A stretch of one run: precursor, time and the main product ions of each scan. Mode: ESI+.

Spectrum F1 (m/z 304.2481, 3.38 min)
55.0547 / 103
69.0700 / 784
111.1164 / 1000
199.1686 / 130

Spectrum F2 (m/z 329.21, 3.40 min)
55.0184 / 1000
57.0700 / 48
89.0054 / 255
98.9840 / 737
115.0215 / 220
143.0164 / 401
191.8784 / 61

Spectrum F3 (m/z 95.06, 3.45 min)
53.9979 / 1000
54.0344 / 812
95.0603 / 143

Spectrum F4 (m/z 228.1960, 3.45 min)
55.0545 / 632
57.0697 / 66
65.0388 / 51
67.0546 / 827
69.0700 / 303
79.0539 / 90
81.0698 / 564
83.0859 / 222
93.0701 / 94
95.0857 / 1000
97.0649 / 57
97.1012 / 85
99.0794 / 61
109.1014 / 402
119.0857 / 97
133.1006 / 118
175.1486 / 434
193.1582 / 240
210.1152 / 60
225.9791 / 65

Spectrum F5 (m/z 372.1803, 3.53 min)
55.0547 / 54
65.0387 / 106
83.0492 / 203
91.0542 / 407
105.0702 / 68
109.0645 / 44
119.0496 / 1000
219.1024 / 246

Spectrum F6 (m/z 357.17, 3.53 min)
65.0387 / 112
91.0543 / 398
119.0497 / 1000

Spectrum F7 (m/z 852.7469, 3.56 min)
73.0283 / 75
89.0055 / 531
105.0008 / 51
115.0215 / 161
142.9580 / 41
143.0165 / 1000
739.8159 / 56

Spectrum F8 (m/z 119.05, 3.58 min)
65.0388 / 334
91.0543 / 1000
119.0498 / 519

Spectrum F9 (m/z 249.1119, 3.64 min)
55.0546 / 50
65.0386 / 145
67.0544 / 148
69.0334 / 46
83.0492 / 70
91.0544 / 437
95.0494 / 616
113.0601 / 68
119.0496 / 1000

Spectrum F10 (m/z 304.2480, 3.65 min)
53.0027 / 66
55.0547 / 124
69.0700 / 750
111.1164 / 1000
199.1686 / 161

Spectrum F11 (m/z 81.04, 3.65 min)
53.9978 / 406
54.0343 / 1000

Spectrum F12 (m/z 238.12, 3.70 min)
64.9275 / 498
65.0387 / 42
91.0544 / 87
92.0574 / 97
119.0497 / 256
120.0527 / 421
173.8683 / 48
191.8782 / 1000
214.8947 / 585

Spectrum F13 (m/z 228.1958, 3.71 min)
53.0389 / 45
55.0548 / 663
67.0545 / 929
69.0699 / 226
79.0538 / 207
81.0697 / 660
83.0492 / 43
83.0851 / 187
91.0543 / 75
93.0700 / 175
95.0856 / 1000
97.0648 / 46
97.1010 / 136
107.0856 / 60
109.1011 / 450
111.0808 / 48
119.0855 / 150
123.1169 / 64
133.1004 / 114
135.1169 / 47
147.1174 / 59
151.1487 / 134
175.1492 / 429
193.1575 / 240
210.1119 / 43
228.1955 / 69

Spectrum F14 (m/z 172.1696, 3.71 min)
53.0026 / 14
57.0702 / 105
60.0444 / 220
62.9295 / 51
67.0544 / 24
74.0964 / 28
107.9505 / 37
109.1012 / 28
116.1067 / 223
121.9667 / 13
126.1104 / 10
130.1585 / 155
130.9665 / 11
172.1693 / 1000

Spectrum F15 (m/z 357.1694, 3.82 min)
65.0388 / 109
91.0544 / 348
119.0497 / 1000

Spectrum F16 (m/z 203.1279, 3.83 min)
59.0493 / 154
87.0441 / 125
101.0597 / 618
111.0440 / 1000
185.1172 / 144

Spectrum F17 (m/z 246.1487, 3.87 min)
94.0650 / 355
111.0442 / 1000
146.0603 / 222
158.0961 / 79
186.0906 / 185
204.1021 / 174
246.1487 / 172

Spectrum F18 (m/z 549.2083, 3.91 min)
156.0815 / 44
167.0721 / 55
168.0803 / 61
169.0643 / 60
180.0813 / 58
182.0824 / 118
195.0918 / 112
196.0753 / 51
198.0906 / 56
223.0871 / 119
224.0927 / 44
225.1015 / 390
251.0815 / 158
257.1280 / 108
269.0908 / 132
301.1165 / 1000

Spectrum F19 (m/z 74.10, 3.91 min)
52.3751 / 10
57.0450 / 219
59.0373 / 10
59.0545 / 11
74.0964 / 1000

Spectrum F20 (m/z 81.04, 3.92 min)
53.9977 / 307
54.0343 / 1000

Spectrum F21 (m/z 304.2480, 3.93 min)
53.0024 / 58
55.0544 / 114
69.0700 / 695
111.1164 / 1000
199.1685 / 122

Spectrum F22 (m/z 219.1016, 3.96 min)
55.0546 / 85
65.0388 / 198
67.0544 / 57
83.0492 / 343
91.0543 / 507
109.1012 / 68
119.0497 / 1000

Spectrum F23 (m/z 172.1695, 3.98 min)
53.0023 / 12
57.0701 / 103
60.0444 / 189
74.0964 / 33
116.1067 / 221
130.1586 / 182
172.1692 / 1000

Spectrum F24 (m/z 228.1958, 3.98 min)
53.0026 / 43
55.0547 / 496
67.0544 / 832
69.0700 / 196
79.0543 / 181
81.0696 / 573
83.0857 / 280
91.0543 / 109
93.0700 / 123
95.0855 / 1000
97.1010 / 179
107.0856 / 47
109.1013 / 447
119.0854 / 100
133.1018 / 96
147.1174 / 95
151.1469 / 63
175.1491 / 513
193.1579 / 250
211.1702 / 107
228.1955 / 50

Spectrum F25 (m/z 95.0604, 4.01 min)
53.9978 / 1000
54.0343 / 835
95.0601 / 140

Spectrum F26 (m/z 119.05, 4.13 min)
50.0342 / 51
65.0386 / 167
91.0544 / 1000
119.0497 / 319

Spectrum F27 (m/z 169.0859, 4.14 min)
69.0335 / 356
79.0544 / 91
81.0696 / 174
85.0650 / 44
99.0801 / 49
109.0644 / 446
111.0441 / 1000
123.0805 / 505
127.0750 / 575
151.0747 / 103
169.0868 / 716

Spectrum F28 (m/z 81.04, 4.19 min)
53.9978 / 372
54.0343 / 1000

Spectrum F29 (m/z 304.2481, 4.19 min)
53.0028 / 57
55.0547 / 109
69.0700 / 735
111.1164 / 1000
199.1687 / 129

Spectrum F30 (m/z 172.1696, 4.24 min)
53.0026 / 14
55.0546 / 41
57.0702 / 90
60.0448 / 200
67.0545 / 125
69.0699 / 9
74.0963 / 29
81.0695 / 14
95.0855 / 12
107.9505 / 15
109.1014 / 134
116.1066 / 202
130.1585 / 155
155.1057 / 28
172.1692 / 1000

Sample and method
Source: Homo sapiens
Instrument: Q Exactive
Study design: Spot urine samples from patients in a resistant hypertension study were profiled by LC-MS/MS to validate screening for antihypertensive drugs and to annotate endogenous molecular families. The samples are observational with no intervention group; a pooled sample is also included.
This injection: smoking: NonSmoker; method: pHILIC, Q Exactive, positive mode MS/MS; extract: chloroform/methanol/water (1:3:1); clinical group: resistant hypertension patients; material: urine
Title: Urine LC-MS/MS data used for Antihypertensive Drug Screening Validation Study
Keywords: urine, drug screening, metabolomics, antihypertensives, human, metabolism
